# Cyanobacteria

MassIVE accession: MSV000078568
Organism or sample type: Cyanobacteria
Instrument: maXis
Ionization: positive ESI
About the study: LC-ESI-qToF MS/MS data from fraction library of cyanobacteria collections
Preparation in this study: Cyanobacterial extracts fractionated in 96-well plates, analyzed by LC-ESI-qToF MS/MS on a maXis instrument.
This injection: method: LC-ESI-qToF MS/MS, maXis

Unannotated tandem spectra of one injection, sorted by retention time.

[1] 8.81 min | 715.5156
459.216 999
497.305 944
646.495 508
713.535 326
646.444 320
707.155 315
203.052 309
601.205 309
109.025 298
581.242 298
183.120 281
333.283 281
586.792 281
251.203 276
185.037 271
409.168 271
196.139 265
445.154 265

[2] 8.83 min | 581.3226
549.249 999
550.252 672
476.216 423
553.275 288
522.258 286
449.232 247
521.224 211
579.241 190
503.243 170
551.256 162
579.456 162
537.289 151
450.245 148
494.265 144
478.229 131
489.225 129
535.232 129
521.252 126

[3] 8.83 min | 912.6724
909.583 999
909.544 792
908.625 746
909.652 700
121.067 689
910.625 643
372.176 597
512.373 597
267.128 586
438.054 574
209.007 563
589.478 563
727.161 563
365.177 551
667.210 551
841.570 551
308.084 540
147.115 528

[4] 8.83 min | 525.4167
522.428 999
313.271 872
523.601 872
496.344 844
177.098 732
162.901 661
446.335 661
498.767 647
142.083 633
243.113 633
355.256 633
299.276 605
155.089 591
428.342 591
156.136 577
255.180 577
333.276 577
522.357 577

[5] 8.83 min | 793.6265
677.415 999
789.528 916
791.547 846
789.478 819
790.627 763
579.243 680
728.179 680
219.111 666
248.024 666
165.131 652
220.965 652
629.242 652
105.031 638
620.587 638
644.306 638
785.788 638
653.918 624
297.170 610

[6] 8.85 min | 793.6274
790.538 999
789.525 879
791.523 583
359.159 464
289.224 440
425.193 440
249.192 432
475.366 416
768.470 416
314.276 400
373.183 400
533.564 400
602.464 400
769.411 400
790.424 400
137.020 384
789.669 384
307.030 376

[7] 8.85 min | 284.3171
135.119 999
265.255 966
149.125 830
102.092 796
151.152 779
272.801 779
93.071 711
268.297 694
203.097 678
209.188 678
282.202 661
247.245 627
153.162 610
177.167 610

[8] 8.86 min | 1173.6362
535.268 999
639.280 876
640.282 506
536.268 344
637.266 299
641.282 138
537.286 114
638.271 100
580.263 77
395.332 74
581.272 70
609.312 70
722.176 63
452.053 62
505.254 57
177.095 51
489.162 49
229.108 48

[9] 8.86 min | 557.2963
555.380 999
554.608 636
529.133 585
459.279 575
550.865 555
331.190 525
281.053 504
211.072 494
532.287 484
149.135 474
555.458 474
539.228 464
504.222 454
111.041 434
158.964 434
263.124 434
459.002 434
531.429 434

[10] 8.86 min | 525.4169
522.601 999
523.601 999
320.880 783
121.087 716
266.914 716
285.121 689
490.223 689
295.201 662
337.218 662
523.837 662
371.083 648
191.067 621
248.184 621
313.268 608
454.417 608
471.807 594
505.381 594
247.076 580

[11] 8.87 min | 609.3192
550.257 999
551.258 464
477.227 317
478.236 198
463.213 176
535.234 142
435.218 117
552.260 105
536.235 92
450.238 82
521.216 73
449.235 73
309.278 68
522.217 65
533.254 58
436.216 46
479.237 46
531.239 43

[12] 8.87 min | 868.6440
866.573 999
226.951 757
864.523 699
865.588 602
200.158 534
477.304 534
562.476 534
728.542 534
548.379 495
792.396 495
866.758 495
766.343 485
311.352 466
313.269 466
220.773 456
338.283 456
866.631 446
308.049 437

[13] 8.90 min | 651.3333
550.257 999
551.263 482
491.245 329
501.228 177
563.226 145
309.278 137
535.231 114
492.243 114
564.229 85
552.264 80
310.285 72
493.247 68
503.215 55
519.240 53
505.257 50
502.232 44
536.231 40
553.275 36

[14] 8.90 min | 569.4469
567.416 999
287.146 828
226.942 747
313.166 616
378.743 565
209.108 555
533.841 555
566.289 535
394.186 525
471.855 525
498.208 515
567.860 494
347.658 474
329.195 464
407.496 464
560.647 464
298.173 454
478.361 454

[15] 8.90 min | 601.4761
400.326 999
331.166 775
516.219 723
509.229 657
135.050 644
415.691 644
523.441 644
316.259 618
322.189 618
325.185 618
97.103 604
313.291 604
536.128 604
221.072 591
291.143 591
332.180 591
336.941 591
599.524 591

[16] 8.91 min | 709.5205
667.419 999
706.503 856
705.510 598
705.469 473
706.558 431
706.547 329
668.417 323
273.196 317
707.938 299
427.273 293
549.372 287
565.094 287
707.485 287
220.939 281
630.262 281
273.170 275
617.138 275
690.693 275

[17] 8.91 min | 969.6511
659.366 999
731.385 833
951.569 833
923.531 743
347.094 647
842.493 634
535.164 621
732.391 621
478.152 570
874.487 570
924.543 551
952.580 525
704.473 487
346.079 429
203.056 371
967.630 371
745.409 352
967.702 352

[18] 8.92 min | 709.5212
705.513 999
706.514 897
707.508 501
313.271 224
691.477 157
664.126 149
583.183 144
667.418 128
297.308 126
483.279 117
484.255 115
685.682 115
703.407 115

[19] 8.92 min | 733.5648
731.577 999
495.319 952
286.244 890
720.369 874
730.554 827
309.196 796
133.103 780
265.152 780
177.090 750
438.105 750
110.029 734
164.917 703
201.129 703
529.308 703
135.115 687
706.857 687
731.535 687
627.358 671

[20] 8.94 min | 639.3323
565.242 999
637.298 590
566.249 534
480.250 493
465.230 443
466.230 306
551.257 296
550.254 291
549.247 197
531.235 188
491.242 175
481.249 166
536.228 166
559.238 164
526.250 161
538.253 152
521.256 140
479.242 139

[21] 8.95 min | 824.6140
821.558 999
822.486 990
146.983 751
292.132 666
195.004 623
107.085 529
364.231 521
200.166 487
229.063 487
693.426 487
822.563 478
365.215 461
554.178 444
293.157 435
386.250 435
398.234 410
487.333 410
737.444 410

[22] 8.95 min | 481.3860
311.682 999
439.280 999
229.072 877
271.174 815
450.250 800
141.162 784
460.696 784
455.738 769
404.225 738
410.982 723
268.142 707
184.885 677
340.137 677
426.796 661
319.345 630
207.018 615
307.167 615
160.987 569

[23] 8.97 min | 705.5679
701.479 999
702.485 976
703.489 449
616.185 253
226.948 232
430.917 170
511.133 161
615.191 131
314.675 117
450.279 117
547.387 117
173.130 115
701.857 115
142.941 113
362.926 113
462.295 113
512.162 108
651.641 108

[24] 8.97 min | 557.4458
551.300 999
335.237 965
555.499 965
115.048 947
157.133 913
500.801 895
423.333 827
555.856 792
187.146 775
343.249 775
427.281 757
519.365 757
213.135 740
225.810 740
461.205 740
257.132 723
332.307 723
301.208 706

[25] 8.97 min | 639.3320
565.246 999
637.264 927
566.244 345
465.229 298
550.258 289
503.247 252
551.265 250
567.253 244
491.242 237
480.254 196
492.244 168
521.278 168
605.392 155
637.345 151
466.243 138
382.170 136
422.235 136
537.248 136

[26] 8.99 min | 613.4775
583.380 999
610.269 829
610.489 468
551.262 460
610.481 439
611.482 432
323.246 397
611.427 397
169.144 376
345.261 368

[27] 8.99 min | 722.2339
690.149 999
691.152 402
692.150 351
564.149 160
441.359 134
718.385 113
200.962 110
719.517 102
589.148 95
602.173 91
560.500 89
565.157 89
632.121 89
599.732 87
547.154 86
574.115 84
686.525 84
296.197 82

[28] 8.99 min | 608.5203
309.277 999
550.256 444
591.436 276
420.243 212
435.220 203
263.160 189
479.229 171
578.372 171
410.224 166
523.240 154
554.266 154
606.377 154
606.412 151
271.118 145
392.485 145
592.448 145
551.242 142
270.021 137

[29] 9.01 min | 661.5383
658.458 999
657.450 391
659.464 383
533.235 50
314.315 46
657.543 46
659.129 46
652.418 44
156.077 43
436.340 42
537.178 42
620.790 41
305.213 40
648.927 40

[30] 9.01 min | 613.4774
610.279 999
611.503 360
305.161 298
610.522 284
565.926 275
414.248 265
139.150 261
333.163 251
309.287 246
611.706 246
478.236 242
490.761 242
270.253 232
484.271 232
405.173 227
419.212 223
222.120 218
578.387 218

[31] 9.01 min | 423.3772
421.219 999
377.095 863
311.320 757
283.122 727
211.080 711
224.991 696
170.171 681
408.344 636
195.115 621
210.151 621
321.168 575
171.140 560
216.921 560
163.944 545
303.221 545
406.356 530

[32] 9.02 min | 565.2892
503.239 999
452.216 777
420.233 744
521.254 725
313.275 692
537.256 562
563.451 542
453.220 529
562.870 509
506.222 477
563.518 470
421.238 457
504.245 392
170.088 372
232.269 365
519.245 365
561.834 365
130.088 353

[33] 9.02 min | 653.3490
565.241 999
566.245 289
651.279 224
309.275 178
503.239 178
651.398 144
607.257 124
547.226 116
521.257 106
650.431 94
650.491 93
616.422 88
310.127 87
535.241 87
492.214 82
618.413 81
491.257 80
615.417 80

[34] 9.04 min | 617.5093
615.423 999
614.432 338
614.522 74
613.427 44
614.890 36
597.469 33
583.384 31
614.335 31
231.182 30
532.999 30
612.778 29
156.069 28
332.078 28
444.252 28
613.563 28
139.111 27
321.193 27
372.234 27

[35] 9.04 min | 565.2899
503.243 999
562.454 802
430.909 712
521.253 682
494.262 502
504.236 460
562.366 443
472.564 425
477.263 425
563.390 413
493.274 401
433.230 395
537.246 371
463.167 359
563.264 353
374.199 347
362.929 335
226.951 305

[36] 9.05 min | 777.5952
200.164 999
775.559 385
758.536 207
607.378 134
759.551 128
201.170 112
775.439 104
165.091 89
641.461 83
158.966 82
185.072 80
437.376 79
153.091 77
258.100 77
446.188 77
530.352 74
746.021 74
530.320 73

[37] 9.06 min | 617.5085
615.425 999
614.430 374
613.431 157
512.239 37
598.072 33
67.958 32
313.208 32
431.164 32
449.798 32

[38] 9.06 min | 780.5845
778.535 999
313.262 755
172.082 695
223.222 682
638.401 670
637.360 658
422.330 646
161.111 633
733.950 633
305.102 621
585.280 621
137.130 609
253.258 609
257.193 609
298.190 609
451.238 609
162.914 561
206.069 561

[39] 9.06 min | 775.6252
200.163 999
758.537 208
605.550 185
561.462 173
121.069 167
303.110 165
324.145 165
760.562 165
243.173 162
141.129 159
593.516 159
685.447 159
151.152 156
333.185 150
720.150 150
85.936 147
195.023 147
162.100 144

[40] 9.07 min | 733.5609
505.264 999
251.153 848
651.464 848
729.500 848
587.231 833
730.375 787
223.109 757
364.231 757
263.124 742
603.476 742
200.159 697
355.144 681
470.373 681
199.029 666
226.948 651
292.190 636
415.241 636
729.587 636

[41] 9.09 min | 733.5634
190.070 999
509.280 964
601.962 964
206.120 948
90.977 895
221.131 878
171.117 827
417.003 827
660.208 827
697.413 827
110.039 810
162.935 775
557.306 775
714.496 775
153.086 758
583.232 758
311.257 741
191.929 723

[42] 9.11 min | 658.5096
655.301 999
226.957 582
572.230 424
654.298 397
339.216 363
492.561 363
635.773 356
654.094 356
498.910 349
293.187 335
491.374 329
598.719 322
629.228 322
247.179 315
252.878 315
565.268 308
384.988 301
600.371 301

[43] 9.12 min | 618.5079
615.428 999
616.427 317
614.417 145
181.087 130
529.761 128
614.890 121
502.815 119
480.129 117
427.338 114
615.867 114
333.189 110
252.182 106
253.131 106
437.184 106
605.648 106
481.875 101
570.750 101
126.977 99

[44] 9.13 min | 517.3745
515.371 999
514.379 829
311.292 496
503.387 496
145.107 465
163.077 434
514.899 395
212.137 379
489.118 379
243.946 372
459.266 356
151.147 348
515.444 348
226.952 341
324.335 333
514.285 325
514.727 325
373.256 317

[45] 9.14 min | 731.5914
200.165 999
715.514 546
728.454 401
728.522 378
451.221 354
329.180 331
510.555 325
714.186 325
109.100 319
663.489 308
693.409 302
361.903 296
240.913 279
430.921 279
663.448 273
305.164 267
436.718 267
639.235 267

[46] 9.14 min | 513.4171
511.459 999
315.674 968
226.954 856
349.180 856
441.384 825
493.780 809
129.073 793
311.288 793
413.216 730
227.088 714
479.458 698
510.816 698
443.376 666
493.391 666
196.109 650
326.291 650
511.230 650
223.115 634

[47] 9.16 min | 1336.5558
639.279 999
640.285 421
641.284 125
637.270 118
638.287 56
226.961 53
621.258 53
653.297 46
1175.709 41
337.858 39
655.024 39
640.610 37
877.182 37
459.220 37
742.433 37
315.922 35
953.602 35
723.181 34

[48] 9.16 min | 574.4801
571.418 999
572.410 588
570.403 366
551.828 352
439.159 333
419.432 326
424.894 320
409.237 307
197.130 300
407.171 300
371.183 294
371.962 294
393.101 294
311.004 287
459.309 287
556.348 287
560.547 287
254.186 281

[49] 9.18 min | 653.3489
565.245 999
566.248 350
465.227 197
480.251 127
567.246 90
651.280 86
503.241 85
466.227 82
521.255 67
481.256 52
479.243 48
522.260 44
621.263 36
547.238 36
504.249 33
550.249 33
482.265 31
552.276 31

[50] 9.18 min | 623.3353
550.254 999
545.252 752
559.224 672
477.225 608
551.254 592
606.280 586
621.399 471
476.226 454
535.271 436
605.256 413
536.240 408
620.258 408
488.225 379
459.224 367
513.213 344
564.266 344
499.216 339
500.200 327

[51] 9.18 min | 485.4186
483.356 999
482.354 584
171.949 409
483.274 370
177.064 350
156.089 318
448.259 318
371.260 311
372.131 311
173.078 305
271.964 305
442.196 298
213.124 292
357.126 292
482.303 292
356.119 279
331.303 272
442.300 272

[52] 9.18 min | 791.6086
789.517 999
493.287 411
313.283 400
235.202 374
788.512 369
158.961 353
226.953 342
256.100 299
494.288 294
710.411 288
331.285 267
559.206 262
251.244 256
183.117 251
237.221 251
735.228 251
761.520 246
788.368 246

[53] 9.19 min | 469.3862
467.435 999
466.532 414
467.535 242
397.349 140
319.306 124
325.749 122
363.373 122
399.303 113
455.373 113
256.119 107
432.347 107
466.317 105
385.132 102
288.927 100
450.325 98
358.866 92
467.852 92
364.383 89

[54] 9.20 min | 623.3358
550.254 999
551.260 552
552.265 313
463.213 280
477.229 183
545.254 146
479.236 139
535.245 139
562.263 123
460.221 111
521.218 111
450.241 109
595.263 109
563.247 107
433.858 98
592.259 97
460.312 95
516.257 95

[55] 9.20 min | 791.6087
789.510 999
744.156 764
237.153 561
523.295 561
261.223 550
632.401 550
133.087 540
227.962 540
730.245 540
788.645 540
493.283 530
174.939 510
239.245 510
583.870 500
756.410 500
414.993 489
213.170 479
745.358 479

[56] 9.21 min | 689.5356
687.499 999
200.160 366
686.536 279
595.675 240
670.497 240
163.112 235
685.519 235
626.670 222
687.245 222
422.199 209
271.141 201
447.361 201
142.943 196
197.054 196
257.017 192
408.191 192
443.351 192
165.052 188

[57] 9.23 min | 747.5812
714.445 999
745.500 946
745.917 866
713.586 813
745.423 813
452.960 773
240.178 759
375.960 719
383.276 679
215.182 666
333.185 666
745.572 666
187.108 653
215.086 653
554.369 653
709.385 639
306.173 626
313.265 626

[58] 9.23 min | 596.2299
494.152 999
496.147 941
495.159 359
550.177 249
497.155 229
568.185 216
480.128 188
522.144 186
292.357 171
580.170 156
552.154 151
569.171 151
508.128 147
493.106 134
567.147 130
496.099 117
534.155 117
507.135 115

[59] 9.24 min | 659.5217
657.453 999
657.384 178
231.155 144
612.268 142
128.982 134
504.370 134
524.817 129
657.899 126
630.891 124
651.093 121
649.915 118
597.177 113
607.364 113
644.893 113
193.102 111
388.146 108
510.155 108
493.370 106

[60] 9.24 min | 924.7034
922.009 999
923.011 245
677.965 75
343.168 50
789.999 46
498.901 45
788.491 44
850.624 44
587.472 42
310.177 41
912.966 41
551.365 39
565.963 39
760.861 37
429.113 36
722.924 36
725.414 36
792.093 35

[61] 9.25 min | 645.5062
643.475 999
537.227 150
567.258 146
642.499 146
545.253 143
283.257 115
583.356 115
487.215 108
642.447 106
228.104 104
306.895 104
163.115 101
251.055 101
428.363 101
328.250 99
627.265 99
643.275 99
574.341 97

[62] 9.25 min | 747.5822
745.510 999
311.299 531
199.093 448
236.146 420
638.421 407
744.940 400
288.924 393
671.381 379
492.906 372
745.348 358
135.122 351
311.169 344
467.061 344
587.476 344
175.152 338
187.146 338
121.067 331
145.098 324

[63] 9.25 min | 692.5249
689.478 999
690.452 471
501.264 439
690.491 426
226.951 394
677.360 394
125.058 382
688.519 382
458.274 331
656.920 331
689.224 324
206.075 312
452.376 312
286.241 305
490.219 305
158.961 299
425.346 293
427.302 293

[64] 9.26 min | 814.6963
184.073 999
125.001 105
226.954 102
185.076 100
748.540 90
811.524 79
430.211 75
306.888 73
747.516 73
812.535 73
810.532 71
560.703 70
166.069 69
485.183 69
812.469 67
158.965 66
135.080 63
313.267 62

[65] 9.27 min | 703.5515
701.479 999
430.911 374
226.957 245
614.192 190
613.196 184
566.907 172
700.482 172
701.351 169
700.540 163
312.292 157
327.259 157
442.133 157
165.016 151
242.001 145
531.255 142
674.163 142
432.380 139
498.896 139

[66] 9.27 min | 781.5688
567.315 999
495.285 620
779.491 493
315.105 415
371.170 388
777.555 388
527.282 380
373.113 362
623.372 362
568.317 349
610.357 340
764.505 336
485.245 332
603.454 314
413.217 310
625.381 301
707.417 301
763.498 292

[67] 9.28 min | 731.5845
729.475 999
595.239 984
728.483 984
729.428 984
325.243 880
430.937 850
181.090 820
608.615 820
404.881 790
514.624 760
727.991 730
158.961 715
220.951 715
238.906 715
657.318 715
283.229 701
381.272 701
684.208 701

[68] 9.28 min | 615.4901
613.428 999
512.288 160
425.752 148
582.846 137
246.192 134
195.062 132
318.215 129
612.541 126
550.007 123
123.081 120
385.679 120
447.715 120
553.255 120
400.405 118
453.248 115
613.335 115
177.096 112
260.870 112

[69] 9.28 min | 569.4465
316.184 999
411.273 926
267.314 908
362.927 908
547.480 908
455.292 890
158.959 872
536.842 818
211.150 799
552.128 799
567.378 799
348.207 781
294.941 745
142.939 726
303.256 726
331.133 726
336.923 726
567.431 726

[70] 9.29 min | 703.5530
701.476 999
430.911 508
419.224 368
613.185 305
701.175 251
226.950 206
701.069 200
158.963 168
304.185 168
171.140 165
243.946 161
700.552 161
175.102 159
480.569 159
669.092 159
219.123 156
312.294 156
388.341 156

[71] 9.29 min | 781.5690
567.313 999
495.290 915
568.315 823
413.215 781
637.382 711
623.383 588
496.295 468
609.357 419
581.329 401
313.269 384
457.206 359
301.088 352
624.376 345
569.318 327
387.123 324
555.318 310
512.260 299
243.085 281

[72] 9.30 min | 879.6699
877.442 999
877.577 910
406.219 835
877.240 820
555.859 805
251.156 790
380.219 775
216.146 760
173.132 746
386.175 746
282.105 731
541.369 731
391.208 716
796.854 716
175.081 701
865.443 701
107.966 671
272.124 671

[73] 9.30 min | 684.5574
311.294 999
667.184 402
682.469 390
680.467 356
315.268 339
325.292 327
312.296 316
380.266 316
682.192 316
651.447 304
682.528 304
515.346 293
553.109 287
665.543 287
98.040 276
565.126 276
682.543 276
399.342 270

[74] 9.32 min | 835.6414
226.948 999
833.568 771
832.627 752
146.981 673
737.813 653
313.263 574
765.507 574
573.277 564
661.301 544
120.014 524
623.579 524
412.209 504
654.542 504
590.697 495
739.355 475
747.787 475
164.102 465
523.153 465
